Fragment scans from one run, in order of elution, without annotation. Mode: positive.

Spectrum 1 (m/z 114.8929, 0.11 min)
{'57.052': 286, '69.070': 527, '72.081': 999, '74.096': 667, '79.054': 780, '96.080': 615}

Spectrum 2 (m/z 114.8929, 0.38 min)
{'69.070': 352, '72.081': 999, '74.096': 577, '79.054': 797, '96.081': 376}

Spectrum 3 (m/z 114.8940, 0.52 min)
{'53.057': 261, '65.025': 279, '69.070': 525, '72.081': 999, '74.096': 465, '79.054': 728, '96.080': 912}

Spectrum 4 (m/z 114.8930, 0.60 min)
{'50.926': 276, '55.950': 252, '72.081': 643, '79.054': 999, '91.047': 293, '96.081': 630}

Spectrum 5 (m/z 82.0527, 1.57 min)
{'66.095': 314, '67.041': 990, '73.895': 362, '80.049': 999}

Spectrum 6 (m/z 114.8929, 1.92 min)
{'69.070': 445, '72.081': 854, '79.054': 999, '81.008': 336, '96.080': 987, '106.845': 335, '109.067': 326}

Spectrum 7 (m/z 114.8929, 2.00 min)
{'52.082': 275, '59.924': 275, '69.070': 348, '72.081': 932, '74.096': 322, '79.054': 999, '96.081': 507, '97.065': 353}

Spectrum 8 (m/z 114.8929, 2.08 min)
{'72.081': 977, '74.096': 398, '79.054': 999, '95.049': 419, '96.081': 914, '97.065': 412, '98.961': 308}

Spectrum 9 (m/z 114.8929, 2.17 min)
{'69.070': 398, '70.065': 461, '72.081': 449, '79.054': 999, '96.081': 692, '97.065': 298, '110.848': 250}

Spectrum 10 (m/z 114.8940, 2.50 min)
{'69.070': 388, '72.081': 588, '74.096': 251, '79.054': 999, '96.081': 389}

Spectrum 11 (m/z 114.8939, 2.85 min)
{'51.066': 291, '58.887': 360, '69.070': 740, '72.081': 793, '74.096': 404, '79.054': 992, '96.080': 999}

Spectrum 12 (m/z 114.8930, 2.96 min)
{'69.070': 339, '70.065': 301, '72.081': 715, '74.096': 309, '79.054': 999, '96.081': 853}

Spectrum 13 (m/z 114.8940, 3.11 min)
{'51.939': 262, '53.919': 274, '71.029': 312, '72.081': 656, '74.096': 418, '79.054': 999, '89.029': 293, '91.057': 336, '96.081': 734, '98.060': 304, '114.893': 454}

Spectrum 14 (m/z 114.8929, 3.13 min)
{'57.909': 367, '69.070': 442, '70.065': 613, '72.081': 999, '79.054': 983, '95.049': 345, '96.081': 730, '97.064': 374, '97.076': 393, '98.060': 612, '108.849': 342, '112.842': 319, '114.893': 340}

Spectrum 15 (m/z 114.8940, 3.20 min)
{'69.070': 417, '70.065': 387, '72.081': 544, '79.054': 999, '96.081': 624, '98.060': 411, '114.893': 388}

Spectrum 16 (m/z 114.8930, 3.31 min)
{'69.070': 558, '70.065': 611, '72.081': 999, '79.054': 853, '96.081': 711, '97.885': 326, '98.060': 889, '114.893': 375}

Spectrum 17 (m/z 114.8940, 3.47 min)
{'68.049': 285, '69.070': 351, '72.081': 826, '76.031': 299, '79.054': 999, '96.081': 490, '97.064': 311, '98.060': 475}

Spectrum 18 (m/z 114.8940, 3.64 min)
{'70.065': 433, '72.081': 580, '74.060': 336, '79.054': 999, '96.081': 727, '98.060': 845, '110.138': 264, '114.893': 421}

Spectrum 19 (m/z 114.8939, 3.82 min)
{'61.993': 266, '68.049': 347, '69.070': 326, '70.065': 318, '72.081': 999, '79.054': 957, '79.069': 258, '96.081': 634, '98.060': 762}

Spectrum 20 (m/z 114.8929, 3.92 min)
{'68.049': 320, '69.070': 303, '72.081': 999, '79.054': 856, '96.081': 723, '97.083': 321, '98.060': 565}

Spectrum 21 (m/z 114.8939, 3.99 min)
{'68.049': 521, '69.070': 340, '72.081': 656, '79.054': 999, '96.081': 556, '97.076': 310}

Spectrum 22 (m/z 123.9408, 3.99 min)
{'80.049': 362, '82.052': 588, '83.060': 999, '103.085': 362}

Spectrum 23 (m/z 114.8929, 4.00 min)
{'68.049': 507, '70.065': 365, '72.081': 688, '79.054': 999, '96.081': 845, '98.060': 716}

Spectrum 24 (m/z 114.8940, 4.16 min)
{'55.957': 253, '69.070': 561, '72.081': 999, '79.054': 884, '96.081': 402, '97.064': 482, '98.060': 393}

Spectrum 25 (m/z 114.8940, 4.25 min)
{'68.049': 722, '69.070': 300, '72.081': 528, '79.054': 999, '96.081': 612}

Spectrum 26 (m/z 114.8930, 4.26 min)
{'68.049': 583, '70.065': 356, '72.081': 925, '74.060': 417, '74.096': 303, '79.054': 999, '96.081': 892, '97.065': 496}

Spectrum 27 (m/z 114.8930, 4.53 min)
{'67.001': 267, '68.049': 385, '69.070': 327, '70.065': 331, '72.081': 865, '74.060': 532, '79.054': 999, '89.073': 280, '96.081': 756, '97.076': 407}

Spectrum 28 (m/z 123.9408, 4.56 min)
{'59.932': 341, '61.086': 326, '73.933': 368, '83.060': 999, '96.044': 468, '102.114': 334}

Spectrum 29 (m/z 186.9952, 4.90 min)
{'51.449': 41, '62.595': 46, '70.479': 53, '87.437': 53, '92.454': 43, '103.219': 55, '104.992': 999, '120.372': 47, '173.478': 220}

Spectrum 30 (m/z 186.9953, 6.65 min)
{'104.992': 999}

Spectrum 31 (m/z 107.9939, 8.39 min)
{'63.887': 53, '81.045': 999, '91.054': 59, '107.993': 123}

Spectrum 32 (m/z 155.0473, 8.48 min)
{'76.021': 123, '78.017': 148, '109.989': 999, '114.091': 122}

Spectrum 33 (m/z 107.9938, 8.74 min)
{'64.029': 53, '81.045': 999, '91.054': 110, '95.112': 54}

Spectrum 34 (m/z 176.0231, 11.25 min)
{'58.972': 57, '118.086': 999, '125.016': 57, '133.876': 69}

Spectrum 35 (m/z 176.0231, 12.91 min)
{'53.011': 53, '94.864': 56, '98.975': 65, '118.086': 999}

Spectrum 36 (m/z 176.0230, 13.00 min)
{'60.601': 63, '61.258': 57, '67.551': 53, '73.488': 62, '73.516': 62, '89.448': 58, '98.975': 126, '118.086': 999, '128.733': 73, '133.128': 75, '139.372': 72, '171.403': 73, '173.474': 332, '173.483': 117}

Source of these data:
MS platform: Thermo Fusion
Material: metabolite standards
Run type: standard
Method: positive ion mode
Data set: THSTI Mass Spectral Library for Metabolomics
